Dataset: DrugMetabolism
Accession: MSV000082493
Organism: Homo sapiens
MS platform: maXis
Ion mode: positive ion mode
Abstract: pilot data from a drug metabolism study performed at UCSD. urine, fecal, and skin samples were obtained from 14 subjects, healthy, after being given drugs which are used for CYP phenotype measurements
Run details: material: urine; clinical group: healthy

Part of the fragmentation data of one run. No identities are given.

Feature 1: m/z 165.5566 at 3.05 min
m/z (Th) | abundance %
--- | ---
84.9536 | 53
103.0243 | 44
123.0734 | 19
125.0732 | 35
125.9763 | 25
126.0615 | 78
127.0517 | 29
139.0122 | 23
143.9920 | 63
148.0708 | 100
155.0469 | 30
155.9825 | 42
157.0443 | 39
162.0068 | 17

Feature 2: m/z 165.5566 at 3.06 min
m/z (Th) | abundance %
--- | ---
84.9523 | 35
100.0534 | 22
101.0633 | 26
126.0676 | 35
128.0449 | 29
135.0774 | 20
140.0062 | 20
143.9920 | 20
148.0734 | 100
155.0602 | 33
157.0754 | 21

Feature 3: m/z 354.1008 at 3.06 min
m/z (Th) | abundance %
--- | ---
161.0557 | 4
189.0537 | 33
190.0595 | 9
217.0440 | 5
218.8674 | 5
230.9923 | 4
253.8524 | 6
269.0168 | 4
274.1436 | 86
275.1466 | 17
306.8470 | 4
313.0408 | 4
324.0125 | 5
354.1008 | 100

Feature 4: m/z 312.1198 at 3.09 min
m/z (Th) | abundance %
--- | ---
85.0237 | 21
86.0242 | 7
132.0870 | 6
149.0547 | 44
161.0556 | 6
171.0723 | 6
174.9866 | 6
195.0822 | 9
197.1304 | 7
220.9378 | 7
230.0626 | 8
274.1341 | 6
310.2020 | 41
312.1191 | 100

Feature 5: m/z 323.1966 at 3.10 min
m/z (Th) | abundance %
--- | ---
75.0901 | 20
83.0171 | 20
89.0488 | 28
147.0751 | 30
184.0822 | 22
213.1219 | 53
214.1285 | 27
220.9464 | 23
227.1399 | 100
241.0992 | 25
249.1099 | 19
261.1162 | 22
277.1037 | 30
321.1292 | 33

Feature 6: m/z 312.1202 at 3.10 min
m/z (Th) | abundance %
--- | ---
85.0223 | 12
118.0554 | 5
135.0638 | 4
144.9828 | 4
149.0568 | 22
170.1197 | 5
177.1259 | 4
203.0361 | 8
232.0621 | 4
235.1145 | 4
276.1404 | 7
284.9211 | 4
310.2003 | 43
312.1209 | 100

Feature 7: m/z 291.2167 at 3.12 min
m/z (Th) | abundance %
--- | ---
121.0885 | 7
134.0428 | 5
156.0155 | 6
176.0404 | 6
181.0044 | 6
193.9283 | 5
201.0554 | 100
202.0586 | 23
210.9632 | 9
222.9425 | 8
233.0734 | 6
233.1144 | 11
261.0533 | 6
291.2141 | 43

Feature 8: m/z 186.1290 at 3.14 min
m/z (Th) | abundance %
--- | ---
75.0079 | 5
89.0377 | 6
121.0669 | 5
127.0906 | 20
127.9922 | 5
143.0375 | 5
144.9818 | 10
145.0993 | 15
158.9931 | 6
163.1109 | 100
174.0542 | 6
181.0097 | 5
181.1233 | 11
186.1314 | 15

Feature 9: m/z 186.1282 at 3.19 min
m/z (Th) | abundance %
--- | ---
75.0170 | 18
93.0677 | 8
121.0625 | 7
127.0895 | 28
135.0916 | 9
145.0984 | 18
145.9273 | 11
147.0780 | 8
163.0001 | 7
163.1112 | 100
170.0519 | 8
181.1266 | 30
182.1225 | 24
186.1296 | 15

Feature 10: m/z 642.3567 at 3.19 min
m/z (Th) | abundance %
--- | ---
76.0348 | 28
233.2055 | 21
245.1315 | 20
264.9398 | 20
270.9710 | 20
356.1096 | 20
412.3023 | 20
430.3006 | 100
431.2936 | 40
464.8087 | 20
466.2985 | 24
504.0256 | 20
536.6780 | 22
549.3257 | 27

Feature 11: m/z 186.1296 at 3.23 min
m/z (Th) | abundance %
--- | ---
95.0101 | 7
111.0389 | 5
127.0909 | 32
135.0079 | 4
144.0843 | 7
145.1024 | 24
163.0005 | 5
163.1105 | 100
164.0564 | 9
164.1144 | 14
165.0464 | 7
168.0997 | 5
181.1198 | 18
186.1301 | 9

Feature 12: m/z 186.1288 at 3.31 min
m/z (Th) | abundance %
--- | ---
75.0233 | 10
89.0313 | 8
107.0473 | 10
127.0648 | 7
127.0888 | 9
128.0807 | 7
144.9909 | 8
145.1021 | 44
151.1487 | 9
163.1097 | 100
164.1180 | 16
165.1158 | 8
181.1245 | 59
186.1304 | 66

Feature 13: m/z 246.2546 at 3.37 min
m/z (Th) | abundance %
--- | ---
105.0231 | 47
135.0049 | 68
159.0424 | 50
167.1327 | 56
172.0755 | 85
207.0192 | 100
209.9950 | 65
226.0076 | 91
227.1026 | 56
228.1780 | 56
242.0335 | 50

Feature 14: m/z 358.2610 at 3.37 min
m/z (Th) | abundance %
--- | ---
155.1401 | 7
163.0688 | 15
179.1397 | 6
199.0355 | 13
215.1758 | 7
215.9114 | 7
227.1166 | 8
265.1959 | 6
272.8605 | 7
310.9433 | 8
339.2743 | 6
348.9731 | 8
356.2939 | 8
358.2621 | 100

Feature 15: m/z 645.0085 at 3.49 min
m/z (Th) | abundance %
--- | ---
282.8576 | 58
302.8996 | 95
325.1124 | 95
337.1106 | 100
374.0786 | 68
416.7426 | 58
429.1349 | 71
449.0198 | 63
481.7144 | 66
489.2581 | 63
492.9591 | 58
539.0841 | 71
580.0301 | 87
622.9371 | 58

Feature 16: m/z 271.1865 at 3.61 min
m/z (Th) | abundance %
--- | ---
93.0623 | 9
149.0108 | 10
159.0052 | 8
161.0212 | 6
192.0477 | 8
198.9191 | 8
202.9987 | 7
223.9698 | 8
232.0570 | 9
238.0307 | 11
248.8945 | 6
261.0305 | 9
271.1875 | 100

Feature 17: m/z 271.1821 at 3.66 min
m/z (Th) | abundance %
--- | ---
169.9449 | 6
230.9717 | 10
251.1004 | 6
271.1853 | 100

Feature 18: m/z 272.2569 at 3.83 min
m/z (Th) | abundance %
--- | ---
111.9580 | 9
152.9442 | 11
187.9997 | 8
206.8899 | 19
225.2330 | 9
225.9478 | 11
227.1312 | 8
235.1695 | 10
249.0642 | 10
254.2505 | 100
255.2485 | 16
256.2666 | 10
272.2605 | 89

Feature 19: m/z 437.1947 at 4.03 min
m/z (Th) | abundance %
--- | ---
136.9022 | 4
264.9219 | 3
296.8808 | 3
333.0187 | 4
336.9466 | 3
360.8813 | 3
364.9384 | 4
370.0171 | 4
372.4288 | 3
378.9306 | 3
398.9092 | 4
403.9832 | 3
417.2023 | 4
437.1938 | 100

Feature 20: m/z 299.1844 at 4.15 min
m/z (Th) | abundance %
--- | ---
107.0793 | 6
136.9286 | 6
221.2296 | 9
223.0389 | 10
224.9309 | 9
225.8431 | 7
248.9364 | 8
254.8763 | 5
254.9615 | 11
269.8488 | 7
297.2513 | 14
299.1812 | 100

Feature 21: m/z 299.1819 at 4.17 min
m/z (Th) | abundance %
--- | ---
105.0265 | 5
212.8772 | 6
221.0569 | 5
241.1503 | 5
242.9474 | 4
251.9405 | 6
252.8964 | 4
258.2761 | 5
286.9126 | 6
287.7595 | 3
289.1842 | 3
297.1844 | 5
297.2466 | 4
299.1854 | 100

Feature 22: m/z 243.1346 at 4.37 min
m/z (Th) | abundance %
--- | ---
142.9543 | 3
146.0065 | 3
151.0651 | 4
163.0687 | 3
219.9639 | 4
226.2188 | 3
243.1321 | 100

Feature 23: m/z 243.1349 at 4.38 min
m/z (Th) | abundance %
--- | ---
105.0294 | 13
199.0155 | 6
232.1602 | 8
243.1337 | 100

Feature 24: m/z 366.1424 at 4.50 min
m/z (Th) | abundance %
--- | ---
103.9711 | 12
149.0582 | 10
180.9965 | 12
220.8628 | 12
305.1854 | 15
321.1217 | 13
322.9866 | 15
345.0289 | 29
364.2839 | 16
366.1396 | 100

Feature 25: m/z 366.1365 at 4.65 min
m/z (Th) | abundance %
--- | ---
144.9825 | 27
230.1691 | 35
259.9240 | 18
272.9920 | 31
280.8230 | 34
319.9765 | 26
364.2198 | 22
366.1378 | 100

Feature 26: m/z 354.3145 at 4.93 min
m/z (Th) | abundance %
--- | ---
75.0199 | 9
76.9996 | 25
99.0590 | 25
129.0705 | 7
131.0839 | 16
147.0827 | 11
153.1022 | 10
163.0717 | 7
212.9827 | 15
313.2957 | 12
314.2937 | 9
331.2990 | 100
333.3178 | 9
354.3184 | 64

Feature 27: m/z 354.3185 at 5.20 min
m/z (Th) | abundance %
--- | ---
75.0274 | 10
76.9967 | 21
128.0956 | 10
133.1021 | 9
145.1009 | 19
149.0943 | 20
163.1023 | 10
313.2956 | 29
314.2947 | 23
315.2866 | 11
331.3054 | 100
332.3017 | 27
338.3439 | 19
354.3167 | 65

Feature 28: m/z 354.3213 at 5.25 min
m/z (Th) | abundance %
--- | ---
76.9993 | 7
95.0094 | 6
127.0906 | 9
147.0807 | 7
162.9801 | 8
183.1552 | 8
251.9067 | 7
296.2809 | 7
313.2921 | 38
331.3019 | 100
332.3083 | 29
352.1543 | 8
352.1964 | 10
354.3235 | 50

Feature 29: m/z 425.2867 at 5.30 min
m/z (Th) | abundance %
--- | ---
108.0532 | 9
111.0479 | 7
210.1851 | 7
217.1091 | 7
224.8751 | 8
237.0888 | 7
244.1059 | 7
251.0773 | 8
262.9862 | 7
278.9966 | 10
363.7540 | 7
381.7791 | 8
423.2325 | 8
425.2906 | 100

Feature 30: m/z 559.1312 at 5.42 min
m/z (Th) | abundance %
--- | ---
223.0599 | 3
224.0593 | 3
225.0649 | 4
287.0063 | 2
299.0645 | 4
300.0612 | 3
301.0579 | 4
357.0677 | 3
358.0700 | 2
372.1010 | 2
373.0981 | 4
553.2978 | 2
557.5417 | 3
559.1311 | 100

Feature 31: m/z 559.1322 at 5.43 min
m/z (Th) | abundance %
--- | ---
210.9366 | 3
223.0653 | 4
224.0598 | 6
251.9749 | 3
300.9201 | 3
333.1701 | 3
357.0654 | 10
371.1102 | 4
373.1118 | 7
375.0999 | 2
476.0549 | 3
525.3475 | 2
544.6929 | 3
559.1312 | 100

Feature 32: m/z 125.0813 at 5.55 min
m/z (Th) | abundance %
--- | ---
115.9596 | 100
116.9651 | 21

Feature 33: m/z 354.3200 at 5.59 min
m/z (Th) | abundance %
--- | ---
79.0156 | 8
93.0295 | 11
97.0134 | 9
114.0237 | 11
129.0675 | 13
147.0751 | 9
262.1198 | 11
313.2921 | 18
314.2941 | 16
331.3029 | 100
332.3040 | 34
333.3369 | 10
349.3142 | 9
354.3175 | 65

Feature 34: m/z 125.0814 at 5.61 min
m/z (Th) | abundance %
--- | ---
109.0324 | 8
112.9442 | 9
115.9592 | 9
116.9721 | 24
125.0796 | 100

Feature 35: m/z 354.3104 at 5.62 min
m/z (Th) | abundance %
--- | ---
75.0203 | 12
76.9974 | 9
103.0535 | 7
125.1292 | 8
129.0684 | 7
147.0794 | 7
273.2678 | 6
295.2857 | 8
313.2855 | 8
331.3036 | 100
331.8400 | 8
332.3090 | 17
333.3145 | 6
349.3138 | 9

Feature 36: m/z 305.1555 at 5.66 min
m/z (Th) | abundance %
--- | ---
176.9776 | 9
221.8703 | 7
227.1524 | 11
245.8979 | 7
252.8918 | 7
253.9074 | 10
276.9004 | 7
280.9012 | 15
298.9039 | 8
305.1588 | 100

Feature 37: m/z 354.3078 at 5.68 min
m/z (Th) | abundance %
--- | ---
87.0399 | 12
111.0575 | 9
113.0684 | 9
121.0634 | 16
131.0831 | 11
147.0828 | 15
165.0938 | 11
251.2699 | 9
313.2878 | 36
331.3040 | 100
332.2748 | 11
332.3105 | 37
336.3240 | 9
349.3179 | 17

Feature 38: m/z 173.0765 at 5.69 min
m/z (Th) | abundance %
--- | ---
114.0765 | 3
133.9294 | 11
151.9361 | 13
169.9415 | 3
173.0751 | 100

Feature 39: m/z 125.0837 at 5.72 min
m/z (Th) | abundance %
--- | ---
107.0444 | 7
115.9583 | 49
116.9658 | 7
125.0833 | 100

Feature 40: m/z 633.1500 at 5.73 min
m/z (Th) | abundance %
--- | ---
223.0632 | 4
225.0549 | 5
298.0858 | 3
299.0769 | 3
355.0673 | 6
356.0724 | 4
357.0652 | 7
371.1013 | 7
372.1010 | 6
373.0980 | 11
374.0999 | 3
375.1006 | 3
447.1195 | 6
633.1523 | 100

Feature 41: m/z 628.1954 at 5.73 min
m/z (Th) | abundance %
--- | ---
223.0632 | 46
281.0495 | 18
285.0084 | 19
297.0785 | 20
299.0604 | 29
355.0703 | 74
356.0764 | 21
359.0307 | 13
371.1013 | 100
372.1002 | 26
373.1005 | 26
429.0930 | 12
445.1154 | 13
446.1231 | 16

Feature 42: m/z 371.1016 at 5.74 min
m/z (Th) | abundance %
--- | ---
91.0422 | 8
195.9210 | 8
223.0891 | 7
225.0565 | 7
250.9637 | 7
260.1241 | 10
268.9849 | 11
285.0121 | 51
287.0126 | 18
299.0672 | 7
355.0037 | 8
355.0724 | 100
356.0698 | 21
357.0680 | 17

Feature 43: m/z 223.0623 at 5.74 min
m/z (Th) | abundance %
--- | ---
85.9348 | 14
134.0995 | 13
155.9662 | 17
186.0752 | 12
187.9638 | 10
200.9715 | 45
207.0291 | 16
223.0602 | 100

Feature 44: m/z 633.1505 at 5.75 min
m/z (Th) | abundance %
--- | ---
223.0599 | 4
299.0671 | 3
301.0555 | 4
355.0677 | 6
356.0739 | 3
357.0671 | 7
358.0616 | 3
361.0241 | 3
371.0994 | 6
372.0995 | 9
373.1019 | 12
374.0960 | 4
375.1016 | 3
633.1500 | 100

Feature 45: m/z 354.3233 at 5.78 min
m/z (Th) | abundance %
--- | ---
75.0188 | 11
76.9990 | 15
89.0356 | 18
107.0546 | 9
113.0729 | 13
117.0681 | 16
131.0848 | 13
147.0820 | 13
149.0883 | 13
313.2892 | 42
331.3022 | 100
332.3085 | 34
349.3087 | 12
354.3196 | 47

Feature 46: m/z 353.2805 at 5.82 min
m/z (Th) | abundance %
--- | ---
75.0193 | 15
77.0000 | 12
95.0795 | 10
113.0824 | 14
117.0659 | 11
129.0644 | 18
135.0771 | 13
145.1022 | 11
289.2716 | 9
313.2887 | 25
314.2892 | 11
331.3009 | 100
332.3016 | 19
349.3115 | 16

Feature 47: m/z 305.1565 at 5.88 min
m/z (Th) | abundance %
--- | ---
115.9612 | 8
236.8829 | 7
246.1968 | 5
248.1385 | 8
261.0436 | 8
262.8839 | 5
280.8972 | 10
281.8942 | 8
282.9024 | 5
284.0576 | 6
305.1593 | 100

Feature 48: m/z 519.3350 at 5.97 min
m/z (Th) | abundance %
--- | ---
115.9620 | 8
190.8940 | 14
235.0513 | 25
291.1176 | 14
347.1771 | 74
348.1801 | 30
403.2382 | 71
404.2463 | 18
459.3061 | 100
460.3094 | 41
461.3051 | 17
481.2888 | 11
482.2842 | 8
516.9734 | 9

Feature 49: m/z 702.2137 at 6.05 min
m/z (Th) | abundance %
--- | ---
223.0621 | 41
297.0829 | 24
299.0594 | 17
300.0608 | 21
355.0727 | 33
356.0662 | 14
357.0674 | 13
371.0990 | 100
372.1025 | 42
374.0983 | 11
429.0873 | 31
430.0900 | 19
445.1186 | 40
446.1080 | 11

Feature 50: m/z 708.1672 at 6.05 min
m/z (Th) | abundance %
--- | ---
112.0164 | 6
226.0476 | 8
283.0501 | 7
285.0131 | 6
287.0033 | 9
299.0705 | 7
358.0693 | 7
358.0920 | 7
359.0670 | 10
373.0944 | 15
375.0713 | 6
446.1212 | 7
447.1168 | 5
708.1671 | 100

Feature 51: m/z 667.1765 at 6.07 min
m/z (Th) | abundance %
--- | ---
167.0512 | 16
225.0422 | 29
239.0970 | 32
281.0482 | 12
285.0102 | 30
343.0140 | 13
355.0716 | 77
356.0677 | 27
359.0281 | 59
360.0255 | 21
361.0201 | 19
429.0874 | 100
430.0918 | 50
432.0953 | 12

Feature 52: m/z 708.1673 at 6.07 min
m/z (Th) | abundance %
--- | ---
173.0720 | 5
300.0800 | 5
301.0703 | 6
358.0688 | 9
361.0291 | 6
365.1389 | 7
371.1026 | 6
372.1042 | 7
373.1034 | 7
374.1219 | 6
431.0870 | 6
432.0927 | 6
448.1391 | 7
708.1672 | 100

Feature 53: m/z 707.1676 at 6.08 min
m/z (Th) | abundance %
--- | ---
225.0375 | 5
266.9963 | 5
299.0672 | 14
355.0741 | 6
356.0706 | 9
357.0575 | 8
360.0309 | 7
373.0961 | 8
431.0766 | 7
432.0651 | 5
447.1175 | 6
449.1229 | 6
705.3279 | 5
707.1674 | 100

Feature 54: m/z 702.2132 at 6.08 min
m/z (Th) | abundance %
--- | ---
223.0610 | 60
225.0600 | 29
285.0095 | 23
297.0796 | 35
299.0613 | 42
355.0695 | 100
356.0722 | 27
371.1010 | 81
372.1057 | 32
429.0883 | 58
430.0899 | 27
445.1180 | 86
446.1219 | 29
447.1149 | 24

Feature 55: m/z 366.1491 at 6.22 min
m/z (Th) | abundance %
--- | ---
90.0594 | 54
137.0592 | 68
154.9740 | 56
190.9198 | 93
221.0150 | 63
243.1006 | 51
249.1792 | 59
249.8806 | 49
279.2115 | 51
284.3017 | 100
311.9748 | 63
352.2748 | 49
364.1748 | 49
364.2108 | 44

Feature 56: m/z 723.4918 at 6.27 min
m/z (Th) | abundance %
--- | ---
361.2831 | 10
364.2664 | 8
495.2477 | 12
551.3218 | 20
551.3587 | 17
552.3224 | 11
595.9170 | 8
607.3950 | 38
608.4019 | 9
663.4561 | 100
664.4478 | 23
665.4547 | 11
685.4359 | 37
686.4363 | 17

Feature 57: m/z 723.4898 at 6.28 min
m/z (Th) | abundance %
--- | ---
439.2037 | 11
440.2114 | 7
495.2674 | 18
496.2739 | 10
551.3318 | 26
552.3292 | 22
607.3882 | 43
608.3960 | 27
609.3925 | 11
663.4548 | 100
664.4619 | 52
665.4607 | 10
685.4359 | 37
686.4444 | 12

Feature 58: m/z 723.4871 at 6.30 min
m/z (Th) | abundance %
--- | ---
383.1396 | 6
439.2055 | 10
440.2029 | 4
495.2660 | 25
496.2676 | 7
551.3288 | 28
552.3287 | 9
607.3900 | 49
608.3951 | 16
663.4523 | 100
664.4610 | 46
665.4647 | 10
685.4345 | 36
686.4344 | 11

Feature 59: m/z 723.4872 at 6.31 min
m/z (Th) | abundance %
--- | ---
383.1396 | 5
439.2030 | 7
495.2659 | 19
496.2710 | 4
551.3293 | 16
552.3312 | 10
607.3898 | 30
608.3943 | 13
663.4532 | 100
664.4588 | 41
665.4615 | 11
685.4365 | 21
686.4355 | 7

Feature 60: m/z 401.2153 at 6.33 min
m/z (Th) | abundance %
--- | ---
115.9604 | 16
163.0713 | 11
352.6761 | 100
353.1804 | 42
353.6727 | 27
353.6916 | 20
354.1877 | 21
357.9966 | 11
361.7050 | 11
368.0010 | 13
378.0048 | 28
389.7133 | 21
390.7047 | 10
399.3079 | 10

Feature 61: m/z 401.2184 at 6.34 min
m/z (Th) | abundance %
--- | ---
163.0712 | 14
305.9916 | 10
352.3243 | 11
352.6747 | 100
353.1816 | 63
353.6756 | 39
354.1749 | 16
354.6780 | 32
378.0042 | 29
380.7017 | 12
387.0097 | 18
390.2097 | 27
390.7035 | 10
399.2994 | 35

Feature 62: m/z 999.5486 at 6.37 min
m/z (Th) | abundance %
--- | ---
256.0141 | 3
314.2122 | 3
337.0201 | 4
337.1071 | 100
338.0991 | 19
338.1393 | 6
339.1370 | 4
685.4338 | 18
686.4473 | 4
687.4658 | 4
782.9705 | 3
841.3246 | 3

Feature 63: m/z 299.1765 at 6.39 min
m/z (Th) | abundance %
--- | ---
125.0993 | 56
133.0887 | 58
179.1028 | 56
213.8793 | 53
217.8873 | 53
234.9022 | 63
235.8907 | 100
241.1801 | 63
243.1535 | 70
254.1686 | 74
256.2776 | 72
260.0876 | 70
260.1542 | 49
284.1083 | 60

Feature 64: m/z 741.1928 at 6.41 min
m/z (Th) | abundance %
--- | ---
221.0850 | 14
239.0938 | 23
281.0509 | 27
299.0624 | 100
300.0643 | 34
355.0680 | 33
359.0287 | 29
415.0382 | 31
417.0371 | 16
429.0884 | 46
430.0939 | 18
503.1070 | 69
504.1091 | 37
505.1083 | 27

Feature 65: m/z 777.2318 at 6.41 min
m/z (Th) | abundance %
--- | ---
223.0599 | 25
225.0387 | 20
297.0817 | 24
299.0638 | 37
355.0691 | 98
356.0687 | 37
359.0271 | 50
371.1029 | 100
372.1023 | 30
373.0982 | 30
429.0845 | 43
430.0955 | 28
445.1137 | 52
519.1393 | 20

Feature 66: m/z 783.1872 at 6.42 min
m/z (Th) | abundance %
--- | ---
124.0861 | 13
223.0788 | 8
300.0667 | 7
301.0671 | 6
356.0666 | 14
357.0468 | 7
358.0738 | 9
359.0667 | 7
371.1011 | 14
372.0974 | 8
374.1129 | 10
663.4553 | 17
781.1865 | 100
783.1896 | 38

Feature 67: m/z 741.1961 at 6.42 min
m/z (Th) | abundance %
--- | ---
149.0415 | 11
167.0518 | 12
239.0954 | 21
281.0501 | 17
299.0623 | 100
300.0621 | 25
355.0724 | 13
359.0281 | 29
415.0378 | 17
429.0890 | 37
430.0909 | 13
503.1102 | 54
504.1079 | 28
505.1061 | 22

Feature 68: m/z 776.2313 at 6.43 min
m/z (Th) | abundance %
--- | ---
223.0661 | 28
225.0422 | 17
297.0747 | 22
299.0646 | 34
355.0702 | 81
356.0724 | 23
357.0695 | 23
359.0278 | 21
371.1004 | 100
372.1068 | 42
373.1016 | 19
429.0908 | 25
445.1243 | 50
446.1254 | 19

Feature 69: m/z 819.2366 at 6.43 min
m/z (Th) | abundance %
--- | ---
223.0613 | 29
225.0457 | 23
281.0489 | 36
285.0076 | 24
299.0618 | 44
341.0185 | 18
355.0726 | 50
356.0789 | 25
359.0284 | 21
371.1015 | 100
372.1055 | 36
429.0891 | 38
445.1214 | 30
503.1080 | 25

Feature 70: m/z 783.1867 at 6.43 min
m/z (Th) | abundance %
--- | ---
124.0825 | 17
207.0376 | 6
339.1895 | 6
355.0656 | 9
356.0722 | 16
358.0644 | 6
371.1038 | 8
374.0940 | 8
375.0965 | 8
448.1434 | 7
608.4043 | 8
663.4631 | 11
781.1954 | 100
783.1839 | 35

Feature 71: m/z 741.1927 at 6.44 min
m/z (Th) | abundance %
--- | ---
221.0826 | 17
225.0401 | 21
239.0929 | 24
299.0619 | 100
300.0638 | 37
341.0164 | 17
355.0711 | 42
359.0250 | 21
415.0374 | 24
429.0882 | 53
430.0895 | 19
503.1057 | 55
504.1093 | 26
505.1072 | 24

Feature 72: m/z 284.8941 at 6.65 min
m/z (Th) | abundance %
--- | ---
220.8717 | 12
226.8981 | 14
233.8989 | 53
234.9016 | 12
235.8930 | 19
238.8772 | 29
240.8727 | 16
243.8784 | 41
243.9015 | 14
253.9158 | 12
261.8941 | 100
262.8929 | 31
263.8950 | 23
279.9031 | 28

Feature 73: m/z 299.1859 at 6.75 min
m/z (Th) | abundance %
--- | ---
140.1064 | 5
162.9847 | 4
165.9843 | 5
168.1435 | 5
173.0696 | 7
174.0666 | 5
224.0206 | 4
236.0917 | 4
242.8989 | 8
255.8771 | 4
271.9214 | 4
283.1793 | 14
297.0895 | 6
299.1836 | 100

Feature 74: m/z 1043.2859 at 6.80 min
m/z (Th) | abundance %
--- | ---
221.0807 | 20
285.0143 | 18
299.0605 | 25
355.0681 | 100
357.0658 | 28
359.0341 | 29
371.1030 | 93
372.1039 | 33
429.0832 | 50
445.1197 | 50
446.1236 | 33
447.1115 | 23
503.1073 | 58
504.1181 | 22

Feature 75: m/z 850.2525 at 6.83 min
m/z (Th) | abundance %
--- | ---
223.0646 | 45
285.0129 | 20
297.0810 | 21
299.0698 | 30
355.0662 | 54
356.0683 | 47
357.0763 | 25
359.0339 | 19
371.1007 | 100
372.1024 | 32
373.0961 | 36
429.0877 | 31
430.0818 | 25
445.1192 | 37

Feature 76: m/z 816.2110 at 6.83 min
m/z (Th) | abundance %
--- | ---
149.0424 | 14
239.0943 | 35
267.0012 | 10
281.0499 | 14
285.0098 | 13
299.0624 | 20
300.0640 | 16
355.0692 | 100
356.0693 | 16
357.0628 | 24
358.0698 | 15
415.0346 | 10
429.0914 | 19
430.0947 | 8

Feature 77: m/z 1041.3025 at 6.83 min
m/z (Th) | abundance %
--- | ---
295.1001 | 26
297.0788 | 28
299.0590 | 30
355.0684 | 100
356.0693 | 52
359.0227 | 21
371.0989 | 83
372.0991 | 25
429.0898 | 80
430.0877 | 47
431.0810 | 37
445.1091 | 33
446.1135 | 23
503.1046 | 48

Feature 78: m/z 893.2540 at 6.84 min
m/z (Th) | abundance %
--- | ---
223.0631 | 19
239.0944 | 17
297.0800 | 19
299.0617 | 26
355.0703 | 100
356.0737 | 39
357.0705 | 27
371.1029 | 80
372.1015 | 24
429.0891 | 35
445.1196 | 49
446.1151 | 20
447.1089 | 21
504.1052 | 22

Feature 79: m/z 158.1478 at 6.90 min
m/z (Th) | abundance %
--- | ---
74.9305 | 8
76.9265 | 5
102.0875 | 5
113.9200 | 5
115.9609 | 15
116.9684 | 5
117.9561 | 11
133.9714 | 7
158.1501 | 100

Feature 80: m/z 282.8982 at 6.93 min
m/z (Th) | abundance %
--- | ---
210.8833 | 12
215.8862 | 21
220.8708 | 11
228.9172 | 8
230.8621 | 13
233.8976 | 38
235.8852 | 8
238.8778 | 10
239.1387 | 11
243.8841 | 21
251.9078 | 13
259.8982 | 12
261.8959 | 100
279.9043 | 26

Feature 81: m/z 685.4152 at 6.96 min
m/z (Th) | abundance %
--- | ---
337.1039 | 10
338.1166 | 8
457.2007 | 8
458.2058 | 6
495.5285 | 6
513.2544 | 13
569.3150 | 24
570.3222 | 10
625.3810 | 100
626.3827 | 27
626.4448 | 5
627.3880 | 7
647.3610 | 8
683.2872 | 5

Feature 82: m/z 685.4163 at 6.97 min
m/z (Th) | abundance %
--- | ---
340.1055 | 6
401.1385 | 11
422.8405 | 6
451.3056 | 8
457.1889 | 6
513.2553 | 34
514.2902 | 6
569.3235 | 21
570.3149 | 9
599.0974 | 6
625.3825 | 100
626.3875 | 37
627.3872 | 19
651.1991 | 6

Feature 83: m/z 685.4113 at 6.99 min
m/z (Th) | abundance %
--- | ---
211.0009 | 11
337.1085 | 14
345.0385 | 9
402.1409 | 10
457.2039 | 9
513.2599 | 17
514.2391 | 9
569.3168 | 31
570.3004 | 10
570.3328 | 10
576.8546 | 9
625.3859 | 100
626.3903 | 35
648.3675 | 9

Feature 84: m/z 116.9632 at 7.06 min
m/z (Th) | abundance %
--- | ---
74.9348 | 86
76.9267 | 44
92.9431 | 100
94.9387 | 13
102.9392 | 18
103.9389 | 11
110.9617 | 20
116.9654 | 74

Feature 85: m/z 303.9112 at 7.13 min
m/z (Th) | abundance %
--- | ---
123.0773 | 17
207.0141 | 17
218.8919 | 17
232.8775 | 13
234.8963 | 46
243.1066 | 14
244.8790 | 18
252.9069 | 20
253.9061 | 25
262.8898 | 77
280.8988 | 100
281.9019 | 15
282.8973 | 64
300.9039 | 15

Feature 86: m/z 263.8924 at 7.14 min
m/z (Th) | abundance %
--- | ---
111.0508 | 7
117.9546 | 9
133.9523 | 8
150.9489 | 11
164.0599 | 8
174.1227 | 7
179.9538 | 7
194.8670 | 7
236.9047 | 9
253.9069 | 10
254.9008 | 14
257.9024 | 8
262.1340 | 100
263.8929 | 16

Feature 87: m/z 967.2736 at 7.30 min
m/z (Th) | abundance %
--- | ---
239.0945 | 22
299.0663 | 26
355.0714 | 74
356.0699 | 35
357.0693 | 24
359.0277 | 34
371.1009 | 100
372.1053 | 25
429.0871 | 38
430.0848 | 23
431.0862 | 19
445.1184 | 41
446.1256 | 24
447.1182 | 21

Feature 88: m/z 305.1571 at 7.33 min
m/z (Th) | abundance %
--- | ---
115.9621 | 4
234.8944 | 7
236.9025 | 4
238.9117 | 6
248.9904 | 4
252.9071 | 7
262.8877 | 11
264.8860 | 5
280.9022 | 16
282.9038 | 5
298.9158 | 4
299.8726 | 4
303.1954 | 5
305.1562 | 100

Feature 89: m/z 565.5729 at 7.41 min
m/z (Th) | abundance %
--- | ---
209.1152 | 19
237.1099 | 17
281.2957 | 19
282.2788 | 91
283.2819 | 12
293.1806 | 6
299.3021 | 18
309.3258 | 9
310.3097 | 96
311.3131 | 21
327.3334 | 12
507.4116 | 6
563.4711 | 7
565.5698 | 100

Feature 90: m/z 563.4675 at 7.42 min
m/z (Th) | abundance %
--- | ---
209.1164 | 21
237.1113 | 24
281.2935 | 23
282.2789 | 89
283.2853 | 20
293.1727 | 22
299.3036 | 18
309.3247 | 13
310.3096 | 100
311.3124 | 15
327.3394 | 28
507.3993 | 7
508.3999 | 9
563.4642 | 24
